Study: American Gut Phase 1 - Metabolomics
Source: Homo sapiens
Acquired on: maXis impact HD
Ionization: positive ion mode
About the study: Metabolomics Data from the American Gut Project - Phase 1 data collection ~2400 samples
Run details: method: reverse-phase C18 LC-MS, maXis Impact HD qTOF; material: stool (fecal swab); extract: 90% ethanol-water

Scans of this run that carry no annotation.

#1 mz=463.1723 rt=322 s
99.078   10
176.998   5
189.000   6
193.034   6
196.984   6
217.032   6
269.209   7
309.033   6
379.073   7
379.124   6
397.114   16
398.119   9
404.140   7
418.087   6
433.128   5
435.149   44
436.153   9
437.151   19
440.155   32
441.165   15
442.153   13
443.169   7
456.132   7
456.172   6
458.168   100
459.173   25
460.161   7
461.261   6

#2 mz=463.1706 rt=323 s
189.036   4
199.016   4
202.036   4
203.175   6
219.023   7
226.217   5
395.099   5
397.117   6
398.109   5
417.139   16
419.182   11
427.700   5
435.149   31
436.161   10
437.156   7
437.199   6
438.122   5
440.155   100
441.154   12
442.172   12
442.213   7
449.663   4
456.135   5
458.166   85
459.126   6
459.173   25
460.162   9
460.261   15

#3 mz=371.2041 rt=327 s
92.060   1
125.005   2
147.078   1
150.131   1
185.026   1
188.105   2
189.163   1
205.200   1
233.076   2
247.020   1
249.185   1
251.203   2
262.859   1
272.013   1
287.172   1
290.895   1
296.299   1
305.145   1
317.031   2
327.198   2
328.204   2
329.192   1
346.188   1
346.213   1
351.020   1
364.219   1
369.242   1
371.205   100

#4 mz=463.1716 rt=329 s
193.014   10
199.021   9
241.001   8
251.049   8
359.063   10
376.183   8
379.094   8
381.085   8
382.091   10
394.110   14
396.098   10
397.110   32
415.125   19
417.140   29
418.144   8
419.139   9
422.147   9
433.163   12
435.150   100
436.154   24
437.147   9
438.165   10
440.155   68
441.174   9
456.170   20
458.165   97
459.169   23
461.294   9

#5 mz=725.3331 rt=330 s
137.134   4
143.084   8
158.111   5
183.117   5
195.119   6
225.164   7
283.199   6
367.206   4
371.167   5
388.731   4
405.228   4
425.234   11
485.241   9
486.256   4
487.253   5
545.278   5
547.260   5
561.274   4
605.295   25
606.289   5
607.277   5
645.313   5
665.307   19
666.322   13
723.278   5
723.363   8
723.442   6
725.340   100

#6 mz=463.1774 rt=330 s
150.984   8
177.164   7
204.016   8
207.009   7
240.964   11
271.155   7
274.970   12
353.236   8
355.067   8
381.126   9
397.119   35
398.115   10
399.123   15
415.134   9
417.143   24
418.140   12
419.165   10
433.154   9
435.152   100
436.154   34
438.164   8
438.192   8
440.157   60
441.162   17
456.165   9
458.165   97
459.166   14
460.164   27

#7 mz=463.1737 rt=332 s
185.007   12
189.033   10
191.016   8
306.994   10
317.009   7
355.069   9
375.063   8
379.079   7
394.995   7
397.111   24
398.117   23
401.175   7
417.133   15
419.189   8
426.145   9
429.159   12
433.156   10
435.149   89
436.153   23
437.128   17
438.162   13
439.208   8
440.155   72
441.162   26
458.164   100
459.167   18
460.169   18
463.173   7

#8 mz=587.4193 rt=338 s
89.060   4
133.086   7
177.111   2
199.170   100
200.173   13
331.248   1
569.390   17
570.396   6
571.393   2
587.419   13

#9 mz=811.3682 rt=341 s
95.049   6
133.087   8
155.085   5
175.097   5
252.181   6
329.200   7
337.233   6
391.228   5
451.243   7
455.282   6
511.262   15
512.274   7
571.283   16
691.324   13
729.894   5
730.352   7
732.353   6
732.545   12
747.305   8
751.352   19
752.360   12
753.342   13
807.477   11
808.418   5
808.468   11
809.385   6
809.484   10
811.369   100

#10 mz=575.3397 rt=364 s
87.042   3
89.060   3
102.067   1
121.064   3
132.084   2
133.085   11
144.078   2
149.098   3
166.094   2
177.114   10
199.127   2
199.169   2
215.132   2
221.139   3
233.195   2
240.231   2
247.210   1
259.208   2
273.187   2
291.233   2
339.269   2
434.279   2
445.251   2
482.081   2
559.405   2
572.353   3
573.349   3
575.339   100

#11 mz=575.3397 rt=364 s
85.100   5
87.045   4
89.059   14
102.069   2
117.091   3
121.063   5
124.077   2
133.085   16
134.091   2
146.093   4
155.099   4
175.099   3
177.113   6
178.118   2
205.156   2
232.129   3
267.174   2
276.167   2
277.213   2
385.186   2
414.224   2
451.225   3
525.286   2
572.039   2
572.341   2
572.376   3
573.364   6
575.340   100

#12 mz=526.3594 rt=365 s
87.043   4
89.061   6
102.068   4
105.070   4
119.084   11
124.079   5
133.087   16
147.116   8
155.100   5
161.133   5
177.112   5
199.139   4
199.169   100
200.171   14
203.181   36
204.185   5
227.201   4
261.132   4
285.184   6
341.302   5
345.210   4
405.225   8
465.246   26
466.248   5
481.343   5
523.288   17
524.298   11
526.355   51

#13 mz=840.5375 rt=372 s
133.086   1
227.201   4
228.205   3
639.359   2
836.585   3
837.504   5
837.590   1
838.003   5
838.503   3
840.538   100

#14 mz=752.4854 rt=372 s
89.060   3
133.086   3
177.112   2
221.139   1
227.200   2
228.204   2
551.304   3
748.530   1
749.451   5
749.955   5
750.453   2
752.486   100

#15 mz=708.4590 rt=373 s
89.060   2
133.086   2
177.112   1
227.201   1
507.277   3
705.426   2
705.928   1
708.460   100

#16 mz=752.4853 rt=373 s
133.086   2
227.201   3
228.205   2
551.306   2
749.454   1
752.486   100

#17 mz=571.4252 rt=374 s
89.060   5
133.086   6
177.112   3
221.138   2
227.201   100
228.204   16
229.208   2
359.277   1
553.395   15
554.398   5
571.424   11

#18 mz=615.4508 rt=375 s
89.059   5
133.086   5
177.113   4
221.138   2
227.201   100
228.204   16
229.206   2
359.281   1
419.225   1
597.422   17
598.425   6
599.425   1
615.451   18

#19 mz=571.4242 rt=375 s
89.060   4
133.086   4
177.112   3
221.139   1
227.201   100
228.204   16
229.207   2
553.395   18
554.398   5
555.401   1
571.424   11

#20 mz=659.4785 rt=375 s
89.060   5
133.086   6
177.112   3
221.138   1
227.201   100
228.204   17
229.207   2
463.251   2
597.424   2
641.447   11
642.453   4
643.454   1
659.477   17

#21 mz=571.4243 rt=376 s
89.060   4
133.086   5
177.112   3
221.139   1
227.201   100
228.204   16
229.207   2
359.279   1
553.395   21
554.398   6
555.401   2
571.424   13

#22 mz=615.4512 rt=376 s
89.060   4
133.086   5
177.112   3
221.138   1
227.201   100
228.204   18
229.209   2
419.225   1
553.395   2
597.422   13
598.424   5
615.451   14

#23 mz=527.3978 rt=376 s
89.059   2
133.086   3
177.112   2
227.201   100
228.204   15
229.207   2
509.368   15
510.371   4
527.398   5

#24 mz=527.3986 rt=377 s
89.060   3
133.086   3
177.112   2
227.201   100
228.204   16
229.208   2
509.369   16
510.372   5
527.398   5

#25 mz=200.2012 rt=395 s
84.085   16
112.117   7
121.105   7
137.963   6
143.084   8
148.981   10
176.972   11
200.202   100

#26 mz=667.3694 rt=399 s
89.056   4
105.069   3
133.087   11
189.165   3
205.110   4
221.141   3
227.200   92
228.205   14
255.234   3
307.260   4
325.274   12
326.275   3
359.285   3
427.279   7
428.282   3
487.306   7
488.300   4
545.361   3
547.326   16
605.358   4
607.343   27
608.347   10
609.344   4
641.450   7
664.381   8
664.425   9
665.383   28
667.369   100

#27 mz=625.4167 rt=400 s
89.060   1
227.200   25
227.925   2
228.204   4
243.940   2
245.937   4
246.921   2
247.934   2
267.943   2
269.937   2
287.948   1
289.940   2
290.926   2
291.938   1
329.957   1
331.955   2
349.963   2
351.959   2
393.970   3
413.976   2
455.986   2
475.992   3
477.990   3
540.007   7
541.009   1
558.014   3
622.029   100
623.032   25

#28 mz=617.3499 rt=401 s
227.199   6
243.941   10
245.936   11
246.924   10
247.933   10
254.929   5
255.228   7
257.229   6
267.943   7
269.937   6
274.933   7
285.951   6
289.946   9
290.927   9
329.958   9
331.954   12
349.966   5
351.958   9
391.972   6
393.970   15
413.977   12
415.975   9
475.995   12
477.991   14
540.007   30
545.330   9
558.020   13
617.350   100

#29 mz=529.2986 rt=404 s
89.059   4
117.058   1
133.089   5
144.076   1
175.152   1
177.112   3
188.103   1
199.132   1
211.204   2
227.199   2
243.158   1
249.218   1
254.142   1
255.232   35
256.235   6
275.108   2
289.256   1
303.107   3
457.275   9
458.280   2
509.397   2
510.412   1
519.870   2
522.344   4
526.359   2
526.438   2
527.350   1
529.297   100

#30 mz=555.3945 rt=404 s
89.061   1
133.086   3
177.115   1
227.201   100
228.204   18
229.208   2
255.232   7
256.235   1
259.241   1
509.369   4
510.371   1
552.856   1
553.307   2
553.348   2
555.393   13

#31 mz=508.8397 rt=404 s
85.102   3
87.045   2
89.060   8
109.103   2
117.091   3
131.070   2
133.086   8
146.095   2
155.101   2
177.113   4
187.065   2
210.116   2
211.207   3
221.139   3
227.200   100
228.204   12
229.212   1
232.132   2
255.232   60
256.234   9
257.237   3
293.204   1
447.277   2
465.343   4
493.346   3
506.323   3
507.290   9
508.838   4

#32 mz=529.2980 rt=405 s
85.101   1
87.045   1
89.059   8
105.067   1
123.115   2
133.085   3
177.114   2
188.109   1
210.118   2
211.205   2
221.143   1
227.203   2
254.139   1
255.232   42
256.236   6
275.109   3
327.200   2
333.280   1
457.274   13
458.282   4
471.299   1
520.368   2
522.343   3
522.840   1
526.323   5
526.831   2
527.282   1
529.298   100

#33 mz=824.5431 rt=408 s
255.232   3
256.235   3
595.329   2
820.591   2
821.594   1
824.543   100

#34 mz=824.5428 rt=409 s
255.232   4
256.235   3
257.237   1
595.331   2
820.588   3
824.543   100

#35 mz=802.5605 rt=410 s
89.060   6
133.086   7
177.112   5
221.139   2
255.232   100
256.236   16
257.238   1
265.166   1
299.258   2
309.193   1
387.312   2
441.267   1
802.560   9

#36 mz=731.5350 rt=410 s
89.060   5
133.086   6
177.113   2
255.232   100
256.236   17
257.240   2
507.279   2
713.506   11
714.510   4
715.510   1
731.537   33

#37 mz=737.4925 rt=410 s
507.280   1
735.487   100
737.494   11

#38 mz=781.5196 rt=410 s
551.303   1
779.514   100
781.521   11

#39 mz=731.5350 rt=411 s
89.060   5
133.086   6
177.112   2
255.232   100
256.236   18
257.238   2
507.278   2
713.506   10
714.507   4
715.510   1
731.536   34

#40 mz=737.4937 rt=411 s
507.277   1
735.487   100
737.494   11

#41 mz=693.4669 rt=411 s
463.253   1
691.461   100
693.467   10

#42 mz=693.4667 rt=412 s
463.254   1
691.461   100
693.467   10

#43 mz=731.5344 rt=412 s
89.060   5
133.086   7
177.112   2
255.232   100
256.236   18
257.236   2
507.278   2
669.483   2
713.504   8
714.507   3
731.535   25

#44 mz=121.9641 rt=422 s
90.948   7
103.055   8
121.965   100

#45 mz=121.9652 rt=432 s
121.965   100
122.040   5

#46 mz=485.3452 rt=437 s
88.044   5
95.087   5
131.084   4
133.079   3
147.051   4
149.135   4
153.112   4
177.113   5
206.194   3
215.134   4
221.141   5
233.194   3
239.149   3
283.259   3
291.264   3
295.252   3
301.131   5
338.196   3
354.208   3
363.292   3
363.799   3
385.263   4
394.801   4
403.256   3
421.237   3
479.044   3
483.325   4
485.343   100

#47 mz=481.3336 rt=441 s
80.055   2
81.069   2
85.102   1
87.044   3
89.060   17
91.078   1
95.087   2
97.102   1
124.079   2
131.068   2
133.086   29
155.098   1
177.112   6
178.114   1
188.104   1
199.126   1
221.140   3
239.239   5
283.264   100
284.267   25
285.270   4
307.720   2
309.194   2
479.321   1

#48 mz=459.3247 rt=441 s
81.071   1
83.085   2
85.102   1
89.060   24
90.062   3
95.082   3
109.100   2
124.079   1
128.064   1
131.067   4
133.085   28
134.093   2
138.137   1
167.124   1
177.112   13
178.123   2
191.038   1
221.142   4
239.238   2
240.243   2
266.168   1
283.264   100
284.268   20
285.273   2
307.263   2
310.309   4
441.279   1
457.354   3

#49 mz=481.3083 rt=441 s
85.101   1
87.045   2
89.060   13
95.084   2
131.070   1
133.085   21
134.088   2
135.099   1
155.102   1
166.092   1
171.137   1
175.095   2
177.112   10
199.125   1
210.115   1
221.141   3
239.241   4
240.238   2
265.162   1
283.174   1
283.218   1
283.264   65
284.269   15
285.270   2
331.669   1
377.227   1
479.329   2
481.308   100

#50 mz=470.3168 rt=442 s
81.071   3
83.084   5
85.101   5
89.060   7
97.102   2
99.114   2
109.102   3
123.117   2
133.088   3
144.057   2
144.082   3
153.914   2
166.092   3
177.113   2
188.102   6
202.774   2
235.969   2
239.234   7
283.263   100
284.235   3
284.268   22
285.265   3
329.237   2
329.729   2
377.217   3
397.240   2
467.286   2
470.315   16

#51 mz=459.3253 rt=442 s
80.053   1
81.071   2
85.103   1
87.045   3
89.060   19
90.063   1
95.085   3
109.101   3
117.088   3
131.072   3
133.086   30
134.093   2
155.099   2
177.112   13
178.114   1
199.125   2
221.138   4
237.130   2
239.207   1
239.240   4
240.235   1
283.263   100
284.268   17
285.270   2
286.273   1
287.799   1
309.186   3
310.325   3
